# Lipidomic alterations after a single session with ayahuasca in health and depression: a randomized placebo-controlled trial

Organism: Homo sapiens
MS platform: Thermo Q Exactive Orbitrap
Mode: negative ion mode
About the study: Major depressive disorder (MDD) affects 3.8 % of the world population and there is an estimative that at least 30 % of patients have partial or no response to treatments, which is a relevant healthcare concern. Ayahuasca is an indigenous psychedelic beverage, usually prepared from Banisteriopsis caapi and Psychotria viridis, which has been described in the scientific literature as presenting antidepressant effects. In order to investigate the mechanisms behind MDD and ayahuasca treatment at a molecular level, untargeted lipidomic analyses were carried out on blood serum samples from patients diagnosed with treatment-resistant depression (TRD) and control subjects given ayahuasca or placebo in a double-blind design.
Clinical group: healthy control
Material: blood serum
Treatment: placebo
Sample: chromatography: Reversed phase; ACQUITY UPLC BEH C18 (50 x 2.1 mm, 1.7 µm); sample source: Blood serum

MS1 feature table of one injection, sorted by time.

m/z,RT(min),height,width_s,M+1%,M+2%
224.0233,10.40,3.1e5,22,-,-
259.1551,10.40,2.4e5,8,-,-
360.8789,10.40,2.1e5,8,-,-
241.1445,10.40,1.9e5,7,-,-
803.2627,10.41,5.5e5,14,50,-
526.3316,10.41,4.1e5,16,-,-
395.3894,10.41,3.3e5,6,-,-
423.3843,10.41,3.0e5,26,-,-
183.1025,10.41,2.7e5,8,-,-
156.9985,10.41,2.5e5,13,-,-
209.9342,10.41,2.5e5,11,-,-
465.5746,10.41,1.7e5,6,-,-
819.3124,10.43,3.5e5,15,66,-
689.3095,10.43,3.3e5,13,-,-
297.2800,10.43,3.2e5,25,-,-
235.9535,10.43,3.0e5,21,-,-
330.9471,10.43,2.8e5,8,-,-
334.9930,10.43,2.7e5,11,-,-
287.0447,10.43,2.7e5,13,-,-
825.3071,10.43,2.3e5,9,-,-
323.2205,10.43,2.0e5,6,-,-
293.8912,10.44,5.8e5,30,-,-
392.9052,10.44,5.6e5,18,-,-
491.2453,10.44,3.7e5,34,-,-
547.2608,10.44,3.7e5,28,-,-
174.9924,10.44,3.2e5,13,-,-
768.3154,10.45,5.0e5,16,72,-
598.3510,10.45,4.3e5,16,-,-
396.8764,10.45,4.2e5,42,-,-
196.9943,10.45,4.0e5,46,-,-
372.8862,10.45,4.0e5,40,-,-
765.3410,10.45,4.0e5,18,68,-
661.6137,10.45,3.9e5,9,-,-
512.8558,10.45,3.5e5,4,-,-
733.5658,10.45,3.3e5,30,-,-
469.3113,10.45,2.7e5,30,-,-
719.6555,10.45,2.7e5,8,-,-
759.5656,10.45,2.2e5,8,-,-
216.9176,10.45,2.2e5,38,-,-
331.1763,10.45,2.0e5,4,-,-
401.9989,10.45,1.9e5,6,-,-
695.6307,10.46,4.6e5,4,-,-
572.8766,10.46,4.2e5,37,-,-
445.2575,10.46,4.2e5,44,-,-
213.0256,10.46,4.0e5,78,-,-
216.0044,10.46,2.8e5,4,-,-
430.8355,10.46,2.7e5,8,-,-
644.3571,10.46,2.4e5,13,-,-
396.9828,10.47,4.1e5,44,-,-
397.9312,10.47,3.1e5,22,-,-
632.8433,10.47,2.6e5,8,-,-
382.9151,10.47,2.0e5,6,-,-
713.3010,10.47,2.0e5,4,-,-
360.9767,10.48,4.6e5,51,-,-
314.9157,10.48,4.2e5,21,-,-
285.0263,10.48,3.6e5,30,-,-
156.0013,10.48,3.1e5,35,-,-
283.1914,10.48,2.1e5,6,-,-
494.8993,10.50,5.7e5,15,-,-
155.9469,10.50,5.6e5,37,-,-
643.3555,10.50,4.9e5,12,-,-
490.8732,10.50,4.7e5,43,-,-
350.8501,10.50,4.5e5,28,-,-
375.8943,10.50,4.3e5,25,-,-
415.2337,10.50,3.4e5,30,-,-
744.2961,10.50,2.9e5,6,-,-
663.6292,10.51,5.3e5,10,-,-
630.3422,10.51,4.8e5,37,-,-
448.9969,10.51,4.5e5,49,-,-
661.5257,10.51,4.2e5,36,-,-
639.2644,10.51,4.0e5,6,-,-
428.9151,10.51,3.9e5,47,-,-
484.3127,10.51,3.4e5,19,-,-
675.3473,10.51,3.4e5,12,-,-
375.2935,10.51,3.1e5,35,-,-
711.3429,10.51,3.0e5,15,-,-
569.3545,10.51,2.9e5,4,-,-
418.9546,10.51,2.8e5,12,-,-
712.3055,10.51,2.4e5,8,-,-
650.7988,10.51,2.3e5,15,-,-
412.9503,10.52,5.5e5,32,-,-
203.9826,10.52,4.8e5,8,-,-
284.0303,10.52,3.8e5,37,-,-
472.9168,10.52,3.6e5,40,-,-
621.2077,10.52,3.5e5,25,-,-
376.8912,10.52,3.4e5,5,-,-
276.9587,10.52,2.9e5,8,-,-
124.8476,10.52,2.1e5,26,-,-
390.8429,10.52,2.0e5,15,-,-
124.8492,10.52,2.0e5,18,-,-
544.2866,10.53,5.2e5,34,-,-
408.8697,10.53,4.5e5,22,-,-
328.9589,10.53,3.8e5,35,-,-
209.0043,10.53,3.7e5,37,-,-
510.9184,10.53,3.2e5,34,-,-
572.8227,10.53,3.2e5,13,-,-
537.0124,10.53,2.5e5,7,-,-
452.4559,10.53,2.1e5,10,-,-
402.9975,10.53,2.0e5,5,-,-
141.0223,10.54,5.2e5,8,-,-
435.8609,10.54,4.9e5,12,-,-
689.5575,10.54,4.8e5,52,-,-
418.9675,10.54,4.4e5,53,-,-
557.3006,10.54,3.2e5,10,-,-
338.9135,10.54,3.0e5,33,-,-
185.1183,10.54,2.8e5,56,-,-
512.8558,10.54,2.5e5,13,-,-
445.2432,10.54,2.3e5,6,-,-
535.3860,10.55,5.5e5,17,-,-
401.2183,10.55,3.6e5,10,-,-
459.3274,10.55,3.3e5,40,-,-
478.9853,10.55,3.0e5,11,-,-
203.0298,10.55,2.6e5,7,-,-
689.3104,10.55,2.0e5,5,-,-
255.9488,10.57,5.0e5,23,-,-
674.3491,10.57,4.4e5,27,-,-
290.8834,10.57,4.1e5,35,-,-
478.9338,10.57,3.9e5,59,-,-
256.9460,10.57,3.7e5,39,-,-
383.9839,10.57,3.2e5,20,-,-
378.9850,10.57,3.2e5,9,-,-
437.2763,10.57,3.0e5,3,-,-
314.8734,10.57,3.0e5,14,-,-
216.9172,10.57,2.7e5,5,-,-
174.9924,10.57,2.5e5,7,-,-
315.9273,10.58,4.3e5,48,-,-
621.4738,10.58,3.6e5,14,-,-
300.9121,10.58,3.2e5,20,-,-
612.3668,10.58,3.0e5,13,-,-
327.2541,10.58,2.7e5,9,-,-
336.9520,10.59,4.2e5,43,-,-
156.9441,10.59,4.0e5,44,-,-
353.9296,10.59,3.7e5,14,-,-
125.0432,10.59,2.7e5,6,-,-
216.0044,10.60,3.5e5,11,-,-
496.8902,10.61,3.3e5,34,-,-
357.1917,10.61,3.1e5,8,-,-
495.3366,10.61,3.0e5,10,-,-
116.9209,10.61,2.7e5,6,-,-
675.3474,10.61,2.6e5,5,-,-
413.2215,10.61,2.5e5,7,-,-
178.9429,10.61,2.1e5,6,-,-
643.5550,10.62,5.7e5,22,55,-
483.2633,10.62,5.0e5,52,-,-
750.3043,10.62,3.9e5,22,-,-
301.1657,10.62,3.5e5,23,-,-
183.0330,10.62,3.3e5,32,-,-
707.6554,10.62,3.2e5,10,-,-
203.9998,10.62,2.9e5,14,-,-
300.0807,10.62,2.9e5,33,-,-
592.9212,10.62,2.7e5,5,-,-
285.2073,10.62,2.4e5,6,-,-
620.2977,10.64,5.8e5,18,-,-
568.3530,10.64,5.7e5,20,-,-
675.5204,10.64,4.5e5,5,-,-
545.4574,10.64,4.4e5,5,-,-
294.8884,10.64,4.3e5,28,-,-
423.3843,10.64,3.4e5,6,-,-
283.1917,10.64,3.3e5,13,-,-
328.8847,10.64,3.2e5,27,-,-
339.3267,10.64,3.2e5,6,-,-
242.1763,10.64,3.1e5,13,-,-
350.9479,10.64,3.1e5,8,-,-
556.8568,10.65,3.2e5,39,-,-
769.3664,10.65,3.0e5,7,-,-
440.9500,10.65,2.5e5,15,-,-
276.9430,10.66,5.2e5,47,-,-
302.9990,10.66,4.3e5,66,-,-
608.4539,10.66,4.2e5,5,-,-
291.0076,10.66,4.2e5,25,-,-
567.3779,10.66,3.3e5,23,-,-
217.0879,10.66,3.0e5,44,-,-
300.9120,10.66,2.3e5,4,-,-
572.8231,10.66,2.3e5,9,-,-
318.0369,10.66,2.3e5,9,-,-
751.3063,10.67,2.9e5,11,-,-
255.1237,10.67,2.0e5,11,-,-
445.2433,10.67,2.0e5,6,-,-
711.3037,10.68,4.1e5,10,-,-
703.6608,10.68,2.9e5,4,-,-
663.6300,10.68,2.6e5,3,-,-
316.9244,10.69,3.8e5,34,-,-
761.7022,10.69,3.0e5,7,-,-
373.0104,10.69,2.9e5,39,-,-
483.0015,10.69,2.8e5,8,-,-
224.9929,10.69,2.4e5,7,-,-
762.5079,10.71,5.6e5,6,-,-
875.3016,10.71,4.2e5,13,-,-
688.3112,10.71,4.1e5,33,-,-
838.3272,10.71,3.9e5,24,-,-
549.5252,10.71,3.5e5,35,-,-
252.9788,10.71,2.9e5,5,-,-
727.2823,10.71,2.7e5,14,-,-
705.6760,10.72,4.7e5,12,70,-
285.0262,10.72,3.3e5,26,-,-
464.0157,10.72,3.3e5,37,-,-
254.9066,10.72,2.9e5,28,-,-
391.3062,10.72,2.7e5,6,-,-
612.3669,10.72,2.6e5,5,-,-
419.2285,10.72,2.2e5,4,-,-
314.9805,10.73,4.0e5,42,-,-
500.9162,10.73,3.2e5,5,-,-
478.9856,10.73,2.8e5,13,-,-
418.9545,10.73,2.5e5,5,-,-
304.9642,10.73,2.3e5,5,-,-
651.5210,10.74,5.1e5,5,-,-
874.3039,10.74,4.0e5,12,-,-
135.0452,10.74,2.7e5,9,-,-
141.0614,10.74,2.5e5,42,-,-
375.2936,10.74,2.3e5,9,-,-
354.9257,10.74,2.3e5,6,-,-
336.9643,10.75,5.6e5,45,-,-
509.3590,10.75,4.8e5,8,-,-
301.1656,10.77,3.9e5,8,-,-
300.0807,10.77,3.4e5,32,-,-
561.3261,10.77,3.1e5,19,-,-
228.2050,10.77,3.0e5,15,-,-
275.0263,10.77,2.7e5,6,-,-
343.1761,10.77,2.5e5,11,-,-
592.9215,10.77,2.5e5,5,-,-
125.0431,10.77,2.3e5,13,-,-
141.0224,10.78,4.7e5,14,-,-
873.3030,10.78,4.5e5,20,-,-
492.9621,10.78,4.5e5,32,-,-
661.5254,10.78,3.9e5,13,-,-
839.3254,10.78,3.2e5,13,-,-
174.9923,10.78,3.0e5,11,-,-
173.0818,10.78,2.2e5,12,-,-
301.0108,10.79,4.0e5,39,-,-
511.3305,10.79,3.5e5,16,-,-
900.5947,10.79,3.4e5,30,-,-
440.9495,10.79,3.1e5,13,-,-
749.7023,10.79,3.0e5,10,-,-
360.0170,10.79,3.0e5,5,-,-
216.9179,10.79,2.6e5,27,-,-
140.9725,10.79,2.6e5,21,-,-
312.8989,10.79,2.5e5,8,-,-
314.9158,10.79,2.1e5,11,-,-
297.0080,10.80,3.5e5,44,-,-
355.0107,10.80,3.3e5,24,-,-
156.0012,10.80,3.1e5,14,-,-
416.9418,10.80,2.8e5,22,-,-
715.3947,10.80,2.5e5,11,-,-
456.9349,10.80,2.4e5,8,-,-
314.8731,10.80,2.3e5,6,-,-
345.1920,10.80,2.1e5,8,-,-
351.2208,10.81,4.8e5,47,-,-
365.0317,10.81,3.7e5,36,-,-
517.3011,10.81,3.1e5,15,-,-
549.3647,10.81,3.0e5,21,-,-
280.9790,10.81,2.9e5,28,-,-
703.6604,10.81,2.1e5,4,-,-
868.6880,10.82,3.5e5,3,-,-
353.9296,10.82,3.1e5,11,-,-
334.9384,10.82,3.0e5,34,-,-
417.3228,10.82,2.8e5,8,-,-
842.6728,10.82,2.7e5,4,-,-
610.3881,10.83,4.7e5,23,-,-
334.9928,10.83,3.9e5,34,-,-
803.7502,10.83,2.9e5,4,-,-
257.0520,10.83,2.5e5,8,-,-
738.5079,10.85,3.7e5,6,-,-
304.9642,10.85,2.6e5,5,-,-
200.1737,10.85,2.5e5,11,-,-
844.6442,10.85,2.4e5,3,-,-
623.5741,10.86,5.8e5,6,-,-
416.9758,10.86,4.1e5,57,-,-
350.9479,10.86,3.5e5,26,-,-
647.6348,10.86,2.6e5,15,-,-
760.4052,10.86,2.3e5,11,-,-
574.9654,10.87,5.8e5,39,-,-
655.5079,10.87,3.3e5,3,-,-
358.9617,10.87,2.6e5,20,-,-
626.5478,10.87,2.5e5,5,-,-
745.7071,10.87,2.5e5,5,-,-
674.9243,10.87,2.3e5,12,-,-
516.9353,10.88,5.0e5,48,-,-
301.0776,10.88,2.6e5,15,-,-
429.2131,10.88,2.4e5,3,-,-
403.2700,10.88,2.4e5,9,-,-
746.7109,10.88,2.2e5,5,-,-
318.0365,10.89,2.8e5,5,-,-
328.9587,10.89,2.5e5,5,-,-
447.2713,10.89,2.2e5,6,-,-
747.7231,10.90,4.2e5,12,-,-
748.7265,10.90,3.5e5,10,-,-
469.0291,10.92,4.2e5,96,-,-
239.1285,10.92,2.6e5,16,-,-
141.0618,10.92,2.6e5,13,-,-
215.1289,10.92,2.1e5,9,-,-
529.4621,10.93,4.8e5,4,-,-
508.5180,10.94,5.2e5,8,-,-
759.4029,10.94,4.4e5,17,-,-
141.0225,10.94,4.2e5,12,-,-
603.2512,10.94,3.7e5,8,-,-
369.3010,10.94,3.6e5,27,-,-
791.7493,10.94,3.5e5,9,-,-
856.5952,10.94,3.0e5,5,-,-
377.9667,10.94,2.6e5,4,-,-
510.9180,10.94,2.2e5,11,-,-
356.9748,10.95,4.5e5,53,-,-
478.9858,10.95,3.0e5,6,-,-
203.0296,10.95,2.8e5,7,-,-
496.8906,10.95,2.7e5,4,-,-
423.2607,10.95,2.4e5,7,-,-
621.0013,10.97,3.2e5,19,-,-
677.6773,10.98,2.7e5,10,-,-
202.9969,10.98,2.5e5,15,-,-
429.2496,10.98,2.4e5,7,-,-
216.9943,10.99,5.4e5,3,-,-
925.8110,10.99,4.8e5,6,-,-
952.8281,10.99,3.9e5,6,-,-
787.7552,10.99,3.8e5,5,-,-
692.6202,10.99,2.9e5,4,-,-
135.0452,10.99,2.0e5,6,-,-
680.6206,11.00,4.1e5,5,-,-
437.4362,11.01,5.3e5,16,-,-
542.3217,11.01,2.9e5,4,-,-
611.3868,11.01,2.6e5,5,-,-
536.5493,11.02,4.1e5,9,-,-
403.2335,11.02,3.2e5,14,-,-
227.1289,11.02,3.1e5,18,-,-
408.1902,11.02,2.4e5,6,-,-
668.6032,11.02,2.2e5,6,-,-
919.5682,11.02,2.0e5,9,-,-
305.1607,11.04,2.9e5,17,-,-
790.7729,11.04,2.8e5,9,-,-
156.9441,11.04,2.4e5,5,-,-
419.2398,11.05,3.0e5,14,-,-
694.6365,11.05,2.7e5,4,-,-
328.8847,11.05,2.2e5,6,-,-
627.0182,11.05,2.2e5,5,-,-
371.2075,11.06,3.9e5,25,-,-
287.0446,11.06,3.0e5,9,-,-
440.9493,11.06,2.7e5,7,-,-
355.0109,11.06,2.7e5,6,-,-
378.9850,11.06,2.6e5,8,-,-
298.2465,11.06,2.6e5,5,-,-
395.3894,11.06,2.2e5,6,-,-
275.0262,11.07,2.7e5,15,-,-
772.5286,11.10,4.4e5,7,-,-
603.2516,11.10,3.2e5,10,-,-
755.5434,11.10,2.8e5,6,-,-
714.5079,11.11,3.7e5,7,-,-
789.7698,11.11,3.3e5,10,-,-
877.5297,11.11,3.2e5,19,-,-
853.5322,11.11,2.8e5,11,-,-
403.2336,11.11,2.7e5,4,-,-
889.5125,11.11,2.6e5,11,-,-
1067.5505,11.11,2.0e5,6,-,-
708.6516,11.12,4.4e5,5,-,-
457.9989,11.12,3.5e5,35,-,-
168.9140,11.12,3.2e5,13,-,-
949.5688,11.12,2.3e5,6,-,-
761.7705,11.12,2.2e5,6,-,-
208.0155,11.12,1.9e5,6,-,-
980.5627,11.13,4.7e5,16,-,-
1003.6060,11.13,3.5e5,14,-,-
954.5551,11.13,3.2e5,6,-,-
1003.5525,11.14,5.7e5,17,-,-
1005.5541,11.14,3.4e5,11,-,-
287.1865,11.14,3.2e5,6,-,-
287.1138,11.14,2.9e5,15,-,-
173.0818,11.14,2.6e5,5,-,-
839.5745,11.15,5.6e5,16,-,-
141.0224,11.15,4.2e5,6,-,-
1006.5813,11.15,4.2e5,12,-,-
951.5633,11.15,3.6e5,14,-,-
702.5964,11.15,3.3e5,13,-,-
226.1448,11.15,2.1e5,4,-,-
239.1285,11.17,3.0e5,8,-,-
270.2521,11.17,3.0e5,16,-,-
831.8168,11.17,2.9e5,9,-,-
1063.5737,11.18,3.6e5,9,-,-
297.0080,11.18,3.0e5,6,-,-
125.0431,11.18,2.6e5,16,-,-
925.5763,11.19,4.6e5,16,-,-
473.2793,11.19,3.1e5,33,-,-
319.1761,11.19,2.3e5,6,-,-
422.3019,11.19,2.1e5,5,-,-
747.5819,11.20,5.0e5,19,-,-
926.5786,11.20,4.9e5,18,-,-
1004.5551,11.20,4.5e5,16,-,-
953.5548,11.20,3.8e5,8,-,-
661.5480,11.20,2.8e5,6,-,-
457.2454,11.20,2.0e5,10,-,-
962.5543,11.21,4.9e5,15,-,-
937.5962,11.21,4.5e5,15,-,-
981.5612,11.21,4.4e5,16,-,-
881.6209,11.21,4.2e5,18,84,-
141.0226,11.21,4.1e5,18,-,-
401.1814,11.21,2.8e5,6,-,-
215.1289,11.21,2.6e5,6,-,-
401.2545,11.21,2.6e5,12,-,-
920.5718,11.21,2.5e5,8,-,-
396.9827,11.21,2.1e5,6,-,-
701.5940,11.23,5.4e5,20,-,-
479.4834,11.23,4.1e5,17,-,-
172.1424,11.23,3.2e5,41,-,-
489.2703,11.23,2.9e5,7,-,-
